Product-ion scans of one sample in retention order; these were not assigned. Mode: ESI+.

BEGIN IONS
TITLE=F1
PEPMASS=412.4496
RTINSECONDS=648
284.3300 6
300.3299 5
338.3767 13
356.3874 100
357.3906 26
410.4301 3
END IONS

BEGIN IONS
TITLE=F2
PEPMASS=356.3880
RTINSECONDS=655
254.2831 4
300.3247 13
301.3300 7
310.3459 18
311.3457 5
354.4102 100
356.3886 8
END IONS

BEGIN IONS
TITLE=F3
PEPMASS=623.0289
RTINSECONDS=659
185.9485 8
230.9182 9
243.9407 7
245.9447 7
248.9192 9
264.9310 7
265.9443 9
290.0171 9
300.3270 20
331.9537 19
333.9496 8
349.9737 8
351.9765 15
352.9411 9
353.9588 8
354.9384 6
373.9637 10
393.9745 9
395.9592 10
396.9743 6
413.9805 17
415.9776 13
455.9850 27
475.9918 19
477.0019 7
477.9883 47
479.9945 9
494.0134 6
540.0049 93
540.9581 8
541.0073 19
558.0140 34
559.0211 10
620.6481 8
620.7065 25
623.0276 100
END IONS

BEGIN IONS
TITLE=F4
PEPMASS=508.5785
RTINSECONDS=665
135.9778 3
189.0658 2
239.2241 3
257.3093 3
272.2907 10
301.3494 3
321.2058 4
339.3790 5
356.3871 13
357.3841 3
384.4158 4
408.4111 4
506.5208 3
508.5782 100
END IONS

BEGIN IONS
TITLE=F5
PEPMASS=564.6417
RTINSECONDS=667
117.9614 2
189.1584 2
256.3019 1
264.2838 2
270.3105 2
282.2770 3
284.3330 2
300.3279 2
310.3095 5
311.3134 2
312.3589 2
327.3296 2
370.2901 1
525.4371 3
561.4647 1
562.3804 2
562.6161 2
564.6407 100
END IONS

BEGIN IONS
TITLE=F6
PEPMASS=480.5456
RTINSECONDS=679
172.2077 5
191.0651 6
195.0697 7
226.2305 5
228.2742 8
256.2990 7
284.3009 5
286.2590 5
300.2911 6
338.3773 6
356.3775 23
357.2273 6
357.3933 7
370.3719 7
426.4950 5
461.3528 6
462.5266 5
480.5483 100
END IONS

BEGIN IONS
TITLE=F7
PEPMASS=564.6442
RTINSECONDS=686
281.2954 19
282.2787 100
283.2815 24
284.2882 3
299.3041 18
300.2993 5
309.3264 18
310.3100 85
311.3147 26
327.3376 17
328.3397 4
564.6432 100
END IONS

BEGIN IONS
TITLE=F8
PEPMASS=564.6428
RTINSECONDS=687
281.2943 20
282.2784 100
283.2794 15
299.3055 18
300.3101 3
309.3273 11
310.3103 89
311.3115 19
327.3360 12
564.6409 68
END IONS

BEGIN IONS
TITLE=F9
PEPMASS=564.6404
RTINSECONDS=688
281.2964 22
282.2776 94
283.2820 17
299.3069 17
300.3156 3
309.3212 11
310.3094 85
311.3113 19
327.3379 12
562.6327 3
564.6434 100
END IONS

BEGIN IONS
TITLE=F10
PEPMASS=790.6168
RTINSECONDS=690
120.9864 5
184.0729 11
241.0743 5
350.3274 7
402.2527 6
420.2302 5
420.2646 11
421.2652 10
578.6273 5
722.6264 100
723.6304 43
724.6434 13
725.6409 6
END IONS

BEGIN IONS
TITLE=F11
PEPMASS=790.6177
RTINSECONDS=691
120.9922 10
183.0678 6
270.1570 4
326.2073 4
351.1245 4
363.2775 4
420.2741 27
421.2875 7
722.6263 100
723.6299 50
724.6246 13
END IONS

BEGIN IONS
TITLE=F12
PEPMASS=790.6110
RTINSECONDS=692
146.0168 5
164.1311 5
175.1257 8
254.2642 7
280.1573 5
336.1204 5
362.2813 7
370.4090 5
420.2671 18
722.5566 9
722.6229 100
723.5604 5
723.6307 64
724.6268 25
END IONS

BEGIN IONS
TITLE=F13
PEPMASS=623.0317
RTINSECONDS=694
170.9722 9
203.9894 11
228.9904 7
289.9436 7
290.8870 9
291.9406 9
292.0032 6
292.3154 8
292.9382 8
296.2995 6
300.3286 23
314.0030 6
329.9598 7
331.9403 14
340.3453 7
351.9617 21
353.9596 7
354.9355 7
393.9662 7
413.9817 42
415.9721 17
455.9777 16
457.9870 22
475.9970 27
477.9886 61
478.9813 7
496.0289 8
520.0196 7
540.0071 91
541.0065 21
558.0167 62
560.0069 10
581.4725 7
620.7054 24
621.5188 7
623.0352 100
END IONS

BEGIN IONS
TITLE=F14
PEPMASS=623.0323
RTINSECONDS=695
105.9868 6
194.9476 5
210.9176 6
223.0842 6
225.1697 6
225.9949 4
254.9241 6
270.9779 7
287.9558 6
292.9505 6
300.3229 6
311.9275 6
329.9325 5
331.9597 15
333.9554 6
349.9713 5
351.9588 10
352.9466 5
353.9593 6
393.9687 36
394.9720 8
395.9586 13
397.2324 5
413.9710 25
415.9666 12
416.9616 8
455.9856 16
457.9781 5
475.9946 20
477.9897 42
540.0023 100
540.9953 7
558.0172 21
620.7197 15
621.4002 8
623.0297 87
END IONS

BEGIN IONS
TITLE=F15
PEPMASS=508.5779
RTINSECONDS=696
139.0368 3
163.1499 3
270.2297 3
272.2985 5
273.3026 5
282.2690 2
284.3221 4
295.2787 3
296.1578 3
319.1867 2
338.3847 3
339.3779 2
356.3867 22
357.3852 6
367.4119 3
382.8208 2
384.4118 4
506.5555 4
508.5793 100
END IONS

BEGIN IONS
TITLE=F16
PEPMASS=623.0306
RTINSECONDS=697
125.9948 5
127.9888 5
189.9559 6
208.9747 6
233.0059 6
267.9467 5
268.9784 6
269.9322 7
289.9418 8
289.9796 5
290.9272 7
291.9461 8
300.3318 13
312.0075 5
331.9468 6
349.9609 7
354.9415 7
373.9714 7
393.9665 14
413.9705 16
455.9842 10
456.9933 10
475.9934 13
476.0274 7
477.9915 30
478.9820 8
505.9951 5
540.0029 100
541.0137 7
558.0177 23
559.0320 8
605.6364 6
620.6553 6
620.6937 11
621.4244 7
623.0279 90
END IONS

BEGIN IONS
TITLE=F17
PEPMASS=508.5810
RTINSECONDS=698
112.1116 3
113.1228 3
195.1264 2
225.0628 3
256.2919 4
268.0905 3
272.2967 8
282.3217 3
284.3310 3
300.3346 4
312.3629 2
328.2371 3
338.3736 8
356.3928 12
357.3917 6
451.2021 3
506.5189 3
506.5593 5
508.5830 100
END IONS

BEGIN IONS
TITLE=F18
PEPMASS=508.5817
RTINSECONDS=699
97.1058 4
165.1144 3
181.0862 2
256.2608 3
258.3057 4
259.1332 3
272.3024 5
286.2238 3
326.3777 3
338.3640 5
339.3678 4
356.3860 21
446.3767 3
506.5736 3
508.5806 100
END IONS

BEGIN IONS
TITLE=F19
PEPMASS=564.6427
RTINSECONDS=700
101.0719 2
193.0243 2
228.2279 2
281.2945 3
282.2789 9
283.2868 6
299.3049 3
310.3114 10
312.3651 2
327.3407 3
338.3817 2
562.6301 3
564.6404 100
END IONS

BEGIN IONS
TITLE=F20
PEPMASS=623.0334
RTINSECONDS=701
95.0866 8
121.1009 5
125.9920 18
167.9977 6
172.0021 7
210.9184 5
248.9130 5
248.9806 6
274.9395 14
282.3117 14
292.9185 8
300.3291 24
329.9504 5
331.9513 11
343.0581 5
351.9572 5
370.9592 6
372.9725 5
373.9619 8
392.0429 6
393.9717 11
396.9633 8
411.9825 8
413.9781 13
415.9680 16
455.9810 8
457.9852 10
475.9945 5
477.9910 38
540.0052 85
541.0156 9
558.0149 48
559.0227 8
620.7084 15
621.3979 6
623.0357 100
END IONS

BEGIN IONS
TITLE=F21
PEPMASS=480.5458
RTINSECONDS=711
169.0176 8
194.1299 6
198.9912 8
282.3155 7
300.3210 11
328.3609 14
329.3627 15
339.3732 8
356.3914 12
478.4931 6
480.5440 100
END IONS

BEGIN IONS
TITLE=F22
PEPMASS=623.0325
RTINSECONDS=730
204.9723 5
287.9401 3
289.9395 10
290.9239 5
291.9373 7
300.3297 4
309.9541 4
311.9472 4
316.9444 4
329.9555 6
331.9518 14
333.9434 5
349.9691 4
351.9606 13
353.9498 5
373.9621 7
391.9765 4
393.9703 29
395.9639 5
413.9786 16
415.9754 9
455.9868 24
456.9931 4
457.9843 6
475.9919 22
477.9883 38
494.0067 5
540.0032 100
541.0049 13
558.0152 35
620.6283 4
620.7083 15
623.0328 97
END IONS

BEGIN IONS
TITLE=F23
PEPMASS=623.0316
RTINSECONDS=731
245.9409 4
246.9189 4
248.9850 3
269.9362 4
287.9485 5
289.9457 7
290.9279 4
292.9171 3
309.9494 6
331.9524 11
333.9442 3
336.9500 4
349.9643 4
351.9573 7
353.9546 5
373.9684 6
393.9698 25
394.9690 4
413.9768 15
414.9821 3
415.9693 20
416.9576 4
455.9913 22
457.9827 6
475.9921 28
477.9883 38
478.9783 5
494.0112 4
496.0008 3
540.0077 100
541.0088 11
558.0151 31
559.0181 3
620.6348 4
620.7009 21
623.0323 99
END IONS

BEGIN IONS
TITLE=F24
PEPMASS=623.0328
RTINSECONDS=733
125.9917 5
158.9621 4
216.9253 5
226.9555 5
268.9912 5
269.9375 9
274.9321 7
289.9452 12
290.9257 7
291.9335 5
309.9497 6
329.9594 8
331.9553 12
333.9508 5
351.9585 7
353.9571 8
373.9691 8
391.9799 7
393.9682 26
394.9754 4
395.9659 4
413.9769 13
415.9714 21
416.9599 4
455.9836 16
456.9814 4
475.9951 21
477.0031 4
477.9895 39
478.9973 4
495.9878 5
540.0055 100
541.0024 7
558.0170 34
620.6932 11
623.0323 100
END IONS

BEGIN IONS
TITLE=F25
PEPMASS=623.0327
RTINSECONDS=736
125.9906 6
204.9740 7
216.9240 5
226.9518 14
245.9322 5
248.9821 5
267.9376 4
269.9365 5
287.9483 5
289.9450 4
290.9296 6
291.9366 5
309.9529 4
311.9521 4
331.9509 14
349.9625 7
351.9589 9
353.9574 7
371.9732 4
391.9731 8
393.9727 22
395.9670 8
413.9764 11
415.9738 10
416.9669 6
455.9883 23
457.9819 9
475.9939 32
477.9860 31
478.9878 6
493.9959 5
540.0057 100
541.0093 12
558.0153 42
559.0195 5
623.0311 85
END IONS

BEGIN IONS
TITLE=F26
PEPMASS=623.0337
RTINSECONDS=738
158.9662 4
204.9748 5
216.9248 4
226.9530 4
227.9890 5
243.9371 3
245.9410 4
247.9333 4
248.9779 4
269.9318 8
289.9422 6
290.9255 4
292.9239 3
309.9537 3
311.9416 3
329.9557 6
331.9519 14
351.9599 9
352.9496 6
353.9536 5
373.9619 5
393.9695 15
395.9647 4
413.9774 19
415.9737 14
455.9872 23
457.9783 4
475.9949 20
477.9872 34
478.9915 5
540.0074 100
541.0072 12
558.0157 36
559.0171 5
623.0347 91
END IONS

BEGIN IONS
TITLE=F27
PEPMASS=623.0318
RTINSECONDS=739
125.9945 4
248.9816 5
269.9358 4
274.9238 4
287.9490 5
289.9433 9
290.9292 6
291.9419 5
311.9481 5
329.9512 5
331.9512 15
333.9521 6
349.9646 4
350.9494 4
351.9597 11
353.9566 7
354.9370 3
371.9661 4
373.9625 5
393.9703 18
395.9708 5
413.9737 15
415.9732 13
455.9833 20
457.9853 6
475.9931 24
476.9941 3
477.9896 42
478.9828 6
494.0081 4
540.0043 100
541.0076 15
558.0167 38
623.0322 99
END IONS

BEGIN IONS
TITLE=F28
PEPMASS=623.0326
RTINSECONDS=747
245.9373 3
269.9355 4
287.9490 6
289.9433 8
290.9256 4
291.9369 4
331.9521 12
351.9602 8
352.9452 3
353.9573 4
373.9644 3
391.9734 3
393.9692 20
395.9660 5
413.9757 15
414.9665 3
415.9723 14
455.9870 19
457.9794 7
475.9925 22
477.9887 39
478.9867 3
540.0059 100
541.0107 12
558.0165 34
559.0227 4
623.0319 81
END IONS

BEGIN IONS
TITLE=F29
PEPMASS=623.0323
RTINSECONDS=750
269.9373 4
287.9482 4
289.9428 6
290.9277 4
291.9411 4
331.9540 11
333.9480 4
349.9662 3
351.9604 7
373.9645 5
393.9685 21
395.9654 4
413.9771 13
415.9716 13
455.9862 21
457.9814 4
475.9935 21
477.9885 39
478.9911 4
540.0052 90
541.0116 11
558.0159 32
623.0316 100
END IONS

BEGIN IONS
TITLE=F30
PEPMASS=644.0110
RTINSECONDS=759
105.9874 7
125.9890 6
190.8685 6
210.9245 8
214.9158 9
224.9457 6
227.0014 7
234.9610 6
238.0590 6
250.9041 6
254.9220 7
266.9128 9
355.8314 6
361.0306 6
370.8115 6
398.8877 6
415.9874 6
430.7067 7
436.0066 10
440.7132 6
445.3519 7
454.7522 6
474.9169 6
484.4479 6
491.7583 7
531.7032 6
540.0060 7
542.7405 6
543.7166 6
582.0202 18
602.0196 53
603.0327 7
608.1367 8
617.9598 8
622.0355 19
644.0093 100
END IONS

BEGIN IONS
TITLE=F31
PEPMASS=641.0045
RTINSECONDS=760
208.9871 8
210.9133 7
216.8580 8
230.8851 11
240.9100 8
250.9383 20
337.1945 7
405.7918 8
442.1165 9
442.8712 8
517.9989 7
526.8090 8
538.0057 14
540.0068 10
559.3464 9
561.0040 12
567.6678 10
568.7369 8
581.9866 9
585.2587 8
596.9495 9
602.0156 100
603.0329 16
604.0203 10
620.3917 11
622.0349 28
638.9620 8
END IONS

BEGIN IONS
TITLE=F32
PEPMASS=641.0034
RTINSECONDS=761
97.1052 12
214.9059 11
304.9727 16
337.2107 11
424.8334 18
457.3828 9
486.1599 11
493.8137 11
512.1946 10
540.0309 12
543.8297 9
582.0068 20
584.0287 10
602.0245 100
603.0262 21
609.7533 9
622.0271 40
637.9572 9
END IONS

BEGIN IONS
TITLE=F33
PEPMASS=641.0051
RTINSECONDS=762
135.1172 4
139.0759 5
152.0261 5
167.9993 4
214.9204 5
244.9938 5
248.9023 4
250.9354 8
290.9292 6
413.2045 5
471.1794 6
477.9957 5
514.7922 6
516.2521 6
518.0059 8
520.0363 5
526.3601 4
532.6982 6
540.8981 5
545.5135 6
555.9504 4
601.9741 13
602.0248 100
602.9647 5
603.0355 16
604.0500 5
622.0262 12
630.9860 4
641.0017 12
END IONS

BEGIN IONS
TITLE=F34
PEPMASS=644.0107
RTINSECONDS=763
125.9773 7
149.9884 6
168.0017 6
239.9149 6
250.9039 6
250.9392 11
258.9847 6
284.9198 6
294.9556 6
358.8874 7
393.9722 11
404.7570 7
413.7468 7
414.1674 6
435.2407 7
435.9778 6
440.7468 10
453.9211 7
453.9764 6
455.3251 6
477.9830 8
503.7322 6
519.0091 8
540.0063 13
541.9994 10
543.8140 6
560.8443 6
579.9537 8
582.0129 6
602.0250 67
603.0211 21
604.0285 9
622.0318 13
637.9634 8
639.9619 7
644.0128 100
END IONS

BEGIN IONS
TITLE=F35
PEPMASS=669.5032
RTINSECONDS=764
245.9417 4
289.9089 3
350.8948 3
354.8279 5
391.1380 4
413.9738 3
415.9665 3
456.9625 4
519.9960 4
521.7117 4
538.8316 4
539.0708 3
540.0054 22
558.0138 3
582.0229 4
602.0219 48
603.0023 5
603.0426 5
618.5057 4
620.8542 4
622.0298 100
622.1127 3
623.0416 12
624.0309 5
640.9830 5
641.0280 6
642.6984 4
END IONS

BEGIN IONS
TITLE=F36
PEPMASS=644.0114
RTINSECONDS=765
140.0327 5
158.9880 5
208.9720 6
220.0076 7
228.9943 6
250.9406 12
286.9299 6
323.9740 7
324.9593 8
331.1968 6
373.9720 6
397.9635 8
404.8257 6
455.9848 12
466.7516 6
470.7420 6
483.0029 7
499.9727 6
503.7257 6
512.3934 6
517.1459 6
518.0090 16
522.0009 8
524.0132 8
539.9968 11
542.1871 9
561.9911 9
582.0195 14
599.9627 7
602.0280 87
603.0130 6
604.0457 6
637.9601 8
639.9725 8
641.9263 7
644.0153 100
END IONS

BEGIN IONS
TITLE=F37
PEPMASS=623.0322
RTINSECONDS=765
289.9420 6
290.9285 4
291.9377 4
329.9573 4
331.9529 11
351.9585 7
353.9535 4
393.9716 20
413.9770 13
415.9724 13
455.9867 19
457.9825 7
475.9933 19
477.9886 38
478.9848 5
540.0060 100
541.0101 13
558.0167 33
559.0192 4
623.0320 99
END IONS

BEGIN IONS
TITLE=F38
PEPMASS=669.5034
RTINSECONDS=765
232.9091 4
249.0567 4
320.9937 6
328.0032 4
393.9646 5
395.9648 4
433.9782 4
454.7636 5
480.8361 4
519.9891 6
530.9985 4
539.9986 14
541.0001 6
547.2283 5
558.9960 4
582.0142 5
588.8350 6
601.8631 6
601.9582 4
602.0247 48
603.0293 10
618.9980 5
621.9100 5
622.0313 100
623.0380 21
624.0411 5
630.4766 4
638.9854 4
641.0038 14
END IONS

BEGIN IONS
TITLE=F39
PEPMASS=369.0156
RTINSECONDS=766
99.9949 54
209.9803 50
210.1361 58
217.9799 52
232.9302 61
245.9319 58
247.9451 82
250.9371 66
315.8765 61
318.0040 61
328.9951 51
338.2186 51
353.9573 57
355.9550 100
359.9863 51
END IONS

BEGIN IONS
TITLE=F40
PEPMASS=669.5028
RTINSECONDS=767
156.9929 5
186.9647 4
250.9352 5
262.9246 5
338.9203 5
345.9292 5
371.1484 5
398.9095 5
477.9970 9
479.1734 5
483.1266 4
506.2317 4
507.7375 6
519.9977 7
529.0974 6
535.0414 6
540.0032 26
540.8217 4
541.0020 7
557.4820 6
561.2374 5
570.3688 7
574.3188 4
580.6685 4
582.0212 14
585.1298 5
594.0120 5
602.0226 64
603.0230 6
621.8845 5
622.0310 100
623.0383 21
640.9711 4
648.9827 9
649.4929 9
652.6638 5
END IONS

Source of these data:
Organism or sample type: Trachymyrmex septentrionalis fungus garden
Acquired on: maXis
Study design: Fungus garden of the leafcutter-like ant Trachymyrmex septentrionalis was deconstructed into fungus garden samples, corn flour substrate, ant trash and ants. Extracts were profiled by LC-MS/MS to map the chemistry of each component.
Extract: dichloromethane:methanol 2:1
Method: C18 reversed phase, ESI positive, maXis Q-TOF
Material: fungus garden
Study: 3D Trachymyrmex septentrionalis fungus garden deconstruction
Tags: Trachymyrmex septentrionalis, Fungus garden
